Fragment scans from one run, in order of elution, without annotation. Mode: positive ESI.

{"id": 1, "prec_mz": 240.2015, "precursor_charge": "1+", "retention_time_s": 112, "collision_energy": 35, "peaks": [[68.570,90],[69.970,86],[90.408,92],[91.571,90],[99.378,97],[112.411,92],[120.562,89],[122.772,82],[124.810,88],[152.584,100],[215.004,84]]}

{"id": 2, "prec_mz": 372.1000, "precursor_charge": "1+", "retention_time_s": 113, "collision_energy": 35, "peaks": [[73.047,100],[74.047,16],[74.051,10],[91.058,91],[92.057,14],[92.061,10],[268.000,5],[268.979,14],[269.979,20],[285.011,44],[286.011,71],[300.063,7],[355.071,11],[356.072,68]]}

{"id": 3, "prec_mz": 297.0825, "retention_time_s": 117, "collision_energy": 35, "peaks": [[58.911,8],[73.047,79],[91.058,38],[110.961,12],[225.044,25],[265.021,14],[267.000,91],[281.052,80],[283.032,100]]}

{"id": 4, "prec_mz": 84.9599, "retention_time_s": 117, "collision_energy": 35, "peaks": [[52.156,98],[68.872,94],[70.916,96],[81.525,100]]}

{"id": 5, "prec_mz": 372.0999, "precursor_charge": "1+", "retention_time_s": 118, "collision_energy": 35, "peaks": [[73.047,100],[74.047,13],[74.051,8],[91.058,83],[92.057,12],[92.061,7],[268.000,4],[268.979,15],[269.979,23],[285.011,43],[286.011,57],[300.063,6],[355.071,8],[356.072,60]]}

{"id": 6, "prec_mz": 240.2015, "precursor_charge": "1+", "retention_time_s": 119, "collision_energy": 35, "peaks": [[93.968,81],[123.025,82],[158.154,79],[221.065,88],[237.055,82],[240.202,100]]}

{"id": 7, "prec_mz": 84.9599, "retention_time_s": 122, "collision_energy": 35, "peaks": [[56.965,86],[61.832,75],[63.138,73],[69.591,87],[72.513,89],[73.482,80],[79.487,81],[80.240,100]]}

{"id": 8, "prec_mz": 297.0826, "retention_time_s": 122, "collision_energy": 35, "peaks": [[73.047,63],[91.058,35],[95.086,9],[149.106,8],[192.842,7],[209.012,9],[225.044,22],[248.989,9],[265.022,17],[267.000,85],[281.052,60],[283.032,100]]}

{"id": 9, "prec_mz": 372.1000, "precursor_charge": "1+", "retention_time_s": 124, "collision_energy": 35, "peaks": [[73.047,100],[74.047,15],[74.051,9],[75.026,5],[91.058,82],[92.057,13],[92.061,9],[268.979,16],[269.980,19],[285.011,45],[286.011,67],[300.064,7],[355.071,10],[356.072,64]]}

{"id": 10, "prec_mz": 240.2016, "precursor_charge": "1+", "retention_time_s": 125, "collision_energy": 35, "peaks": [[59.964,77],[93.107,100],[144.864,81],[154.182,78],[212.002,78]]}

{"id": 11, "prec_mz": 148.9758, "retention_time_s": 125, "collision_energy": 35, "peaks": [[52.998,3],[56.965,18],[60.987,5],[65.039,4],[78.997,12],[84.960,100],[97.008,22],[102.971,6],[106.992,6],[111.024,12],[117.859,3],[125.003,9]]}

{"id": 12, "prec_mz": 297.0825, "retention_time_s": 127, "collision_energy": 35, "peaks": [[73.047,70],[91.058,35],[127.931,10],[139.967,8],[164.167,8],[203.960,9],[225.044,25],[265.021,23],[267.000,70],[281.052,64],[283.032,100]]}

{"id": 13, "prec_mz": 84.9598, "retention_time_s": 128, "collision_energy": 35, "peaks": [[55.988,91],[58.435,92],[61.587,90],[64.777,95],[67.062,92],[69.705,100]]}

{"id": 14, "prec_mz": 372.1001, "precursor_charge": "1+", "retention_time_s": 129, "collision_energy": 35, "peaks": [[73.047,100],[74.047,15],[74.051,8],[91.058,99],[92.057,14],[92.061,10],[268.000,6],[268.979,15],[269.979,22],[285.011,45],[286.011,71],[300.063,7],[355.071,12],[356.072,71]]}

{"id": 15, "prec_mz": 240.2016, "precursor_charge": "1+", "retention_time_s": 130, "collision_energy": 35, "peaks": [[58.912,57],[115.893,70],[149.974,96],[149.983,100],[150.000,82],[158.179,64],[174.959,72],[176.228,74],[187.982,73],[222.193,72],[237.964,61]]}

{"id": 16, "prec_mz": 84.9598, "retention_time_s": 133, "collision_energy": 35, "peaks": [[70.247,100],[70.997,92],[71.937,99],[73.178,68],[73.433,73],[76.724,83],[78.832,84],[78.838,82]]}

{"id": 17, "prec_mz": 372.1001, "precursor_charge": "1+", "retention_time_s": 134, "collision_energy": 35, "peaks": [[73.047,100],[74.047,16],[74.051,9],[91.058,94],[92.057,14],[92.061,6],[266.999,5],[268.979,16],[269.980,21],[285.011,44],[286.011,70],[300.062,5],[355.071,15],[356.072,71]]}

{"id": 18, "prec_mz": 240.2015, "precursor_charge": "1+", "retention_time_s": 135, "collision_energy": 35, "peaks": [[52.242,86],[114.391,100],[129.981,88],[152.469,90],[185.131,98],[208.510,85],[232.534,97]]}

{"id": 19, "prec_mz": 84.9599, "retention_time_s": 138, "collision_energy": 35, "peaks": [[50.810,81],[51.751,77],[77.081,92],[80.449,100]]}

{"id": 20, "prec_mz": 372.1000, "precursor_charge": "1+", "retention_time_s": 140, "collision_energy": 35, "peaks": [[73.047,100],[74.047,15],[74.051,12],[91.058,96],[92.057,13],[92.061,8],[268.001,6],[268.979,17],[269.979,24],[285.011,46],[286.011,67],[300.063,6],[355.071,11],[356.072,65]]}

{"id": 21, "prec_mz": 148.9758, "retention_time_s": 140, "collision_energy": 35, "peaks": [[56.965,19],[60.987,3],[78.997,16],[84.960,100],[97.008,23],[102.971,5],[106.992,4],[109.062,4],[111.024,15],[125.003,6],[130.012,4],[141.983,4]]}

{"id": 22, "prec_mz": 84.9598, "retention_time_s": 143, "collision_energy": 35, "peaks": [[50.251,62],[50.572,69],[50.585,72],[52.184,68],[52.246,67],[56.965,100],[69.940,72],[70.294,72],[76.824,71],[82.402,75]]}

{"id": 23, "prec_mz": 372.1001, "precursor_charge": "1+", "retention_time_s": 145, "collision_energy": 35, "peaks": [[61.011,6],[73.047,100],[74.047,14],[74.051,8],[91.058,88],[92.057,11],[92.061,7],[268.980,18],[269.979,24],[285.011,40],[286.011,64],[300.064,8],[355.071,8],[356.072,56]]}

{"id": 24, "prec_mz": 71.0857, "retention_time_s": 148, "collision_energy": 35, "peaks": [[50.383,100]]}

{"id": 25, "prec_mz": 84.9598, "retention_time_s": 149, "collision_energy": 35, "peaks": [[58.655,89],[58.895,81],[73.600,82],[73.699,76],[73.717,100],[79.406,84],[80.354,88]]}

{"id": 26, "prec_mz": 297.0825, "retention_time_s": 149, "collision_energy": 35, "peaks": [[66.079,8],[73.047,79],[91.058,43],[126.928,9],[164.842,9],[168.121,9],[225.044,24],[265.021,12],[267.000,81],[281.052,84],[283.031,100],[291.820,12]]}

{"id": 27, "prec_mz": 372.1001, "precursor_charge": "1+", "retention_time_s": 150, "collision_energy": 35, "peaks": [[61.010,5],[73.047,100],[74.047,14],[74.050,10],[91.058,90],[92.057,14],[92.061,8],[268.979,16],[269.979,22],[285.011,42],[286.011,62],[300.063,5],[355.071,11],[356.072,72]]}

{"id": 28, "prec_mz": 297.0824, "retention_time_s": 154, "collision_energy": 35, "peaks": [[69.084,8],[72.091,8],[73.047,61],[91.058,26],[225.044,22],[265.021,14],[267.000,70],[281.052,61],[283.031,100]]}

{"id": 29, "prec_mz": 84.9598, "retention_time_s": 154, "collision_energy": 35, "peaks": [[51.719,46],[58.716,49],[64.493,48],[67.055,100],[75.476,58],[79.270,49]]}

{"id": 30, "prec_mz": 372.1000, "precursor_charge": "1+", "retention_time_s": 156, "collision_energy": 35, "peaks": [[73.047,100],[74.047,15],[74.051,9],[91.058,88],[92.057,12],[92.061,8],[268.001,5],[268.980,16],[269.979,19],[285.011,42],[286.011,59],[300.065,8],[355.072,7],[356.072,59]]}

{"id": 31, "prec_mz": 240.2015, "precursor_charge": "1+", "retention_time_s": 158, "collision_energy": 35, "peaks": [[54.055,68],[69.912,62],[72.887,59],[135.945,71],[149.924,59],[149.973,82],[149.989,96],[149.998,100],[150.007,72],[150.015,74],[165.139,62],[179.026,60],[190.827,60]]}

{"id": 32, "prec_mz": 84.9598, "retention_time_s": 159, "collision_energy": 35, "peaks": [[56.965,100],[61.092,75],[67.054,88],[83.071,80]]}

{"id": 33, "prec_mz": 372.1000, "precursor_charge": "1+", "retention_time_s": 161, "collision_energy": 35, "peaks": [[73.047,100],[74.047,18],[74.051,10],[91.058,95],[92.057,13],[92.061,9],[268.000,4],[268.979,16],[269.979,21],[285.011,48],[286.011,65],[300.063,7],[355.072,12],[356.072,77]]}

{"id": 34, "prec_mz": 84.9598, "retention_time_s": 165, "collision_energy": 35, "peaks": [[56.965,100],[82.262,96]]}

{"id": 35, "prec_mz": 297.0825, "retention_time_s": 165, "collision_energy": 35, "peaks": [[61.070,8],[73.047,59],[87.074,7],[91.058,30],[107.988,7],[130.042,8],[223.028,10],[225.044,22],[265.021,18],[267.000,80],[281.053,54],[281.068,11],[283.031,100]]}

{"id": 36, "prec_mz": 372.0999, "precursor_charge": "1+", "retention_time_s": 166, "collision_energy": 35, "peaks": [[61.011,5],[73.047,100],[74.047,15],[74.051,8],[91.058,94],[92.057,15],[92.061,9],[268.980,16],[269.979,20],[285.011,39],[286.011,68],[300.063,8],[355.071,8],[356.072,69]]}

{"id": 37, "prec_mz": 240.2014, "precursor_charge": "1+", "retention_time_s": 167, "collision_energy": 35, "peaks": [[59.906,79],[75.903,66],[93.879,76],[131.994,75],[158.079,79],[170.868,69],[205.045,75],[240.203,100]]}

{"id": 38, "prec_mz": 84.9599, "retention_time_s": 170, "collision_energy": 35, "peaks": [[57.070,93],[58.558,100],[69.623,92]]}

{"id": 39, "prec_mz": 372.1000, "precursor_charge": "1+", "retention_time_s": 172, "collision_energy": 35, "peaks": [[61.011,4],[73.047,100],[74.047,16],[74.051,10],[91.058,84],[92.057,14],[92.061,11],[268.979,17],[269.979,19],[285.011,44],[286.011,61],[300.064,7],[355.072,12],[356.072,73]]}

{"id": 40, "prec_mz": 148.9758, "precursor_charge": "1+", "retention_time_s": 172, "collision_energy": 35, "peaks": [[56.965,15],[60.987,6],[77.039,3],[78.997,10],[79.055,4],[84.960,100],[86.938,3],[94.945,3],[97.008,17],[102.971,7],[102.974,3],[111.024,13],[125.003,7]]}

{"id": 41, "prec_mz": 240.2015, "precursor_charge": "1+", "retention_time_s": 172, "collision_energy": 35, "peaks": [[52.977,100],[60.990,89],[104.937,96],[109.908,98],[200.789,95],[201.919,95],[240.202,94]]}

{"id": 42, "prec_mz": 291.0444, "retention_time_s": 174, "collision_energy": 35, "peaks": [[57.034,10],[95.876,3],[149.966,3],[149.975,4],[149.984,3],[150.001,4],[222.194,4],[263.071,4],[291.045,100]]}

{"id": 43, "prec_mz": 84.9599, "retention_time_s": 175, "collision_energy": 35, "peaks": [[68.889,99],[80.544,100],[81.669,93]]}

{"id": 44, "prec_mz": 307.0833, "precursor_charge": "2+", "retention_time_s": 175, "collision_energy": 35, "peaks": [[76.022,8],[76.040,18],[84.045,100],[130.050,68],[131.046,9],[162.023,9],[177.034,19],[179.049,12],[185.039,8],[231.044,29],[235.021,14],[243.044,10],[257.078,8],[355.076,18]]}

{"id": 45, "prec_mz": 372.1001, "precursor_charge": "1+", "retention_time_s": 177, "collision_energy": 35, "peaks": [[73.047,100],[74.046,13],[74.051,11],[91.058,82],[92.057,14],[92.061,10],[268.000,5],[268.980,17],[269.979,23],[285.011,45],[286.011,62],[300.063,7],[355.071,11],[356.072,71]]}

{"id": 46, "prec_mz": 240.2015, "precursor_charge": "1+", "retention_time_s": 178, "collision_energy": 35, "peaks": [[52.072,79],[79.993,86],[108.858,77],[166.946,100],[185.228,71],[213.875,69],[234.825,72]]}

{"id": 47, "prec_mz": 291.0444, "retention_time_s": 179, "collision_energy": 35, "peaks": [[57.034,5],[71.058,3],[119.010,3],[128.095,3],[187.012,3],[245.932,3],[291.045,100]]}

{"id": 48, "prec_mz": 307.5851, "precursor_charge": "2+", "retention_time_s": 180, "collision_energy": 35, "peaks": [[76.022,8],[76.040,18],[84.045,100],[130.050,68],[131.046,10],[162.023,9],[177.033,18],[179.049,11],[185.039,8],[231.044,25],[235.021,11],[243.044,9],[257.078,6],[355.076,16]]}

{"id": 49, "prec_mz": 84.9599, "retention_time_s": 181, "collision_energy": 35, "peaks": [[50.247,89],[50.299,84],[54.437,91],[59.987,82],[60.797,81],[61.193,100],[63.707,86],[67.283,89],[78.450,88]]}

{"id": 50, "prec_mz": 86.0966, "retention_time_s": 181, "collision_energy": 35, "peaks": [[67.010,56],[86.097,100]]}

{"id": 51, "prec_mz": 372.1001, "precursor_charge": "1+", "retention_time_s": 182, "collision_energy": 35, "peaks": [[61.011,5],[73.047,100],[74.047,12],[74.051,9],[91.058,97],[92.057,17],[92.061,12],[268.979,14],[269.980,18],[285.011,46],[286.011,71],[300.062,5],[355.071,12],[356.072,82]]}

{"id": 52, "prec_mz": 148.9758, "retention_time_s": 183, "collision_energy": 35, "peaks": [[56.965,25],[60.987,5],[61.902,4],[78.997,16],[84.960,100],[97.008,28],[102.971,5],[111.024,14],[125.003,7],[132.937,4],[138.982,4]]}

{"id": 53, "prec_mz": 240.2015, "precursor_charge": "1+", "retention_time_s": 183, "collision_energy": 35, "peaks": [[56.675,82],[61.203,80],[65.635,100],[159.784,86],[216.600,87]]}

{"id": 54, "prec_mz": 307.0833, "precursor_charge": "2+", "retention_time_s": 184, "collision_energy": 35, "peaks": [[76.022,9],[76.040,17],[84.045,100],[130.050,68],[131.046,9],[162.023,8],[177.033,19],[179.049,12],[185.039,7],[231.044,28],[235.021,13],[243.044,9],[257.078,9],[355.075,17]]}

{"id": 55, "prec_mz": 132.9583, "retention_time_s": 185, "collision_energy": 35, "peaks": [[73.065,11],[86.097,100],[87.100,14]]}

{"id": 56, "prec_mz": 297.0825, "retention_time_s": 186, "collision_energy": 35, "peaks": [[73.047,43],[81.070,9],[91.058,36],[225.044,14],[229.996,8],[248.989,9],[249.905,9],[265.021,14],[267.000,70],[281.052,63],[283.032,100],[285.278,8]]}

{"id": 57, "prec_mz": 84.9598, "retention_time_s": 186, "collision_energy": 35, "peaks": [[52.324,98],[56.965,88],[69.465,100],[73.609,93]]}

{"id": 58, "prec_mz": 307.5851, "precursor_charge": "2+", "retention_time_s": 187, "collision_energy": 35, "peaks": [[76.022,6],[76.040,18],[84.045,100],[130.050,68],[131.046,10],[162.022,10],[177.034,21],[179.049,11],[185.039,7],[231.044,27],[235.021,10],[243.045,8],[257.078,8],[355.075,16]]}

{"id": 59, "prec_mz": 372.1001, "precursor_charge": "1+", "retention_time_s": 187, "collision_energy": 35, "peaks": [[61.011,5],[73.047,100],[74.047,16],[74.051,9],[91.058,84],[92.057,16],[92.061,9],[268.000,5],[268.980,16],[269.979,21],[285.011,41],[286.011,60],[355.071,11],[356.072,60]]}

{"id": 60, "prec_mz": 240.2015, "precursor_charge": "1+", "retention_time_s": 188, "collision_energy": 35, "peaks": [[54.097,68],[54.486,67],[61.404,65],[64.421,78],[80.143,74],[80.238,75],[91.058,95],[94.379,68],[100.889,79],[240.202,100]]}

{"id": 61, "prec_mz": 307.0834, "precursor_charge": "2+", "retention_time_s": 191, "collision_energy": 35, "peaks": [[76.022,7],[76.040,17],[84.045,100],[130.050,72],[131.046,9],[162.023,8],[177.034,19],[179.049,11],[185.039,7],[231.044,30],[235.021,15],[243.044,10],[257.078,9],[355.075,18]]}

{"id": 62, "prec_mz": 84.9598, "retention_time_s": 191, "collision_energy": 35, "peaks": [[61.039,95],[64.011,91],[72.900,100],[80.109,86]]}

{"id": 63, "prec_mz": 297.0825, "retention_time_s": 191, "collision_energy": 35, "peaks": [[50.964,10],[73.047,72],[91.058,29],[225.043,24],[265.020,18],[267.000,86],[281.052,69],[283.032,100]]}

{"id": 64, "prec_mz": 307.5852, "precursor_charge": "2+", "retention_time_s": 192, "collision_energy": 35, "peaks": [[76.022,8],[76.040,16],[84.045,100],[130.050,72],[131.046,10],[162.023,7],[177.033,18],[179.049,10],[185.039,7],[231.044,28],[235.021,11],[243.045,8],[257.078,6],[355.076,15]]}

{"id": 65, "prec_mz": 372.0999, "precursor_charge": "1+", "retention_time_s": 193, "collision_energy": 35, "peaks": [[73.047,100],[74.047,13],[74.051,10],[91.058,87],[92.057,17],[92.061,8],[268.001,4],[268.979,16],[269.980,22],[285.011,41],[286.011,64],[300.063,7],[355.072,8],[356.072,71]]}

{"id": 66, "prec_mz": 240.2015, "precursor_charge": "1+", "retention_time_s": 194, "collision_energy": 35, "peaks": [[104.940,74],[160.089,70],[191.986,74],[196.093,82],[231.776,72],[240.202,100]]}

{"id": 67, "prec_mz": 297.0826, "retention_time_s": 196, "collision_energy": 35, "peaks": [[59.037,9],[73.047,76],[91.058,51],[162.100,10],[225.043,38],[265.021,23],[267.000,100],[281.053,87],[283.032,96]]}

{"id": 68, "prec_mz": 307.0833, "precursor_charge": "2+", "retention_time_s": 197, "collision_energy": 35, "peaks": [[60.214,7],[76.040,20],[84.045,100],[130.050,68],[131.045,10],[149.024,23],[173.547,8],[177.034,12],[179.049,15],[226.528,7],[231.044,26],[235.021,18],[257.078,9],[355.075,22]]}

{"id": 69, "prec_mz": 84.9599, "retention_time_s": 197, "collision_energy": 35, "peaks": [[51.390,85],[51.922,88],[54.682,84],[55.480,73],[57.471,88],[60.690,88],[67.054,100],[68.503,79],[77.965,80]]}

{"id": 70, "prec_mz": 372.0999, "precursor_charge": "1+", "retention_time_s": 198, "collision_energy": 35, "peaks": [[73.047,100],[74.047,15],[74.051,10],[91.058,93],[92.057,13],[92.061,10],[268.001,4],[268.979,15],[269.979,19],[285.011,42],[286.011,67],[300.063,6],[355.071,11],[356.072,72]]}

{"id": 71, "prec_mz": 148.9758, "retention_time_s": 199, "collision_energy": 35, "peaks": [[56.965,22],[60.987,6],[69.891,3],[78.997,15],[84.960,100],[97.008,20],[102.971,6],[106.992,4],[111.024,20],[113.011,3],[125.003,8]]}

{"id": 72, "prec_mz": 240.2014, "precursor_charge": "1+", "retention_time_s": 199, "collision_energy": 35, "peaks": [[71.887,76],[88.941,80],[105.049,100],[141.182,85]]}

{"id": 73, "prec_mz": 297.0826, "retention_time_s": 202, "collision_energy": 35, "peaks": [[73.047,61],[86.962,10],[91.058,48],[152.869,10],[222.237,10],[225.044,28],[229.002,9],[265.021,17],[267.000,95],[281.052,63],[283.032,100]]}

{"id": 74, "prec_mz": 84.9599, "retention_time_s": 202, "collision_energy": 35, "peaks": [[54.496,89],[56.236,93],[56.965,87],[60.244,84],[62.274,82],[67.981,83],[69.215,85],[82.983,100]]}

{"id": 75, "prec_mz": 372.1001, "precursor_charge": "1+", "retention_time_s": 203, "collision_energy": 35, "peaks": [[73.047,100],[74.046,15],[74.051,11],[91.058,87],[92.057,12],[92.061,7],[267.999,5],[268.979,15],[269.979,19],[285.011,42],[286.011,66],[300.063,8],[355.072,10],[356.072,62]]}

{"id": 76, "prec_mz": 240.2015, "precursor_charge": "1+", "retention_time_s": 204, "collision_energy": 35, "peaks": [[59.014,90],[141.943,84],[233.257,91],[240.202,100]]}

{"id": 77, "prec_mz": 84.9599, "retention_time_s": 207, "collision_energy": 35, "peaks": [[57.493,100],[64.469,87],[67.055,98],[70.098,85]]}

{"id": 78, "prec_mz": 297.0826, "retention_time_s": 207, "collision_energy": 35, "peaks": [[51.954,9],[73.047,71],[91.058,36],[93.997,9],[120.023,11],[158.980,9],[164.820,10],[225.044,31],[253.282,14],[265.021,12],[267.000,100],[281.052,79],[283.031,77]]}

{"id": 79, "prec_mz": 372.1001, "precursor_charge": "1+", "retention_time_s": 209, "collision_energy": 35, "peaks": [[73.047,100],[74.046,16],[74.051,8],[91.058,81],[92.057,13],[92.061,9],[149.045,4],[268.979,12],[269.979,21],[285.011,39],[286.011,61],[300.063,5],[355.071,9],[356.072,62]]}

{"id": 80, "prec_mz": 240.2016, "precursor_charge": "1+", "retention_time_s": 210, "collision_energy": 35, "peaks": [[57.888,87],[72.072,84],[73.058,94],[157.133,100],[166.945,93]]}

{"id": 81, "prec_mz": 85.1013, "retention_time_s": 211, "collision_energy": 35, "peaks": [[61.153,100]]}

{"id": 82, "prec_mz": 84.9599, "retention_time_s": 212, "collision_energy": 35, "peaks": [[53.433,86],[56.965,79],[67.406,79],[67.900,100],[81.180,79]]}

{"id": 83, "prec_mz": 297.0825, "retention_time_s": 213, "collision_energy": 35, "peaks": [[52.004,9],[73.047,67],[87.946,12],[91.058,30],[121.081,10],[171.825,9],[211.847,12],[221.051,9],[225.044,20],[265.021,18],[265.120,9],[267.000,100],[281.052,73],[283.032,82]]}

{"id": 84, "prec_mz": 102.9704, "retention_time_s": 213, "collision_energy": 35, "peaks": [[56.965,100],[79.090,26],[84.960,84]]}

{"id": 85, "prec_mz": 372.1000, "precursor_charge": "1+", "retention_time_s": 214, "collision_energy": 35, "peaks": [[73.047,96],[74.047,15],[74.050,7],[75.026,5],[91.058,100],[92.057,13],[92.061,10],[268.979,17],[269.979,19],[285.011,48],[286.011,76],[300.063,7],[355.071,10],[356.072,84]]}

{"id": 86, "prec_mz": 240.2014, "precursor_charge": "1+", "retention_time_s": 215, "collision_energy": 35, "peaks": [[135.093,84],[137.984,100],[147.008,88],[158.903,75],[165.104,82]]}

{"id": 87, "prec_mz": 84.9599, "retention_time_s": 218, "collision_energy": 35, "peaks": [[67.055,100],[79.053,75],[81.873,73],[81.995,72]]}

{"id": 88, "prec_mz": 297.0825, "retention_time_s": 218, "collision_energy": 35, "peaks": [[69.070,10],[73.047,73],[91.058,44],[155.013,10],[181.811,9],[225.044,29],[267.000,98],[281.052,64],[283.031,100],[295.179,11]]}

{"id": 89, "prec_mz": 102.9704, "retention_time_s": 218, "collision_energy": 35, "peaks": [[53.255,34],[56.965,100],[59.095,30],[62.936,33],[70.758,35],[71.378,36],[84.960,67]]}

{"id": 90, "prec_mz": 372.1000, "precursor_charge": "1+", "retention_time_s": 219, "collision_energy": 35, "peaks": [[61.011,5],[73.047,100],[74.047,15],[74.051,9],[91.058,78],[92.057,11],[92.061,6],[268.980,12],[269.980,21],[285.011,37],[286.011,50],[300.064,7],[355.071,8],[356.072,58]]}

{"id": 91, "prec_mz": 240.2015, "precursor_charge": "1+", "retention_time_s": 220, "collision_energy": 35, "peaks": [[57.988,90],[124.136,83],[150.158,91],[153.993,100],[217.915,86]]}

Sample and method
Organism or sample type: Vibrio cholerae
MS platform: Thermo Fusion Orbitrap
Sample: material: bacterial cells; strain: N16961 background; method: rp pos; factor: mutanat; sample source: Bacterial origin
Title: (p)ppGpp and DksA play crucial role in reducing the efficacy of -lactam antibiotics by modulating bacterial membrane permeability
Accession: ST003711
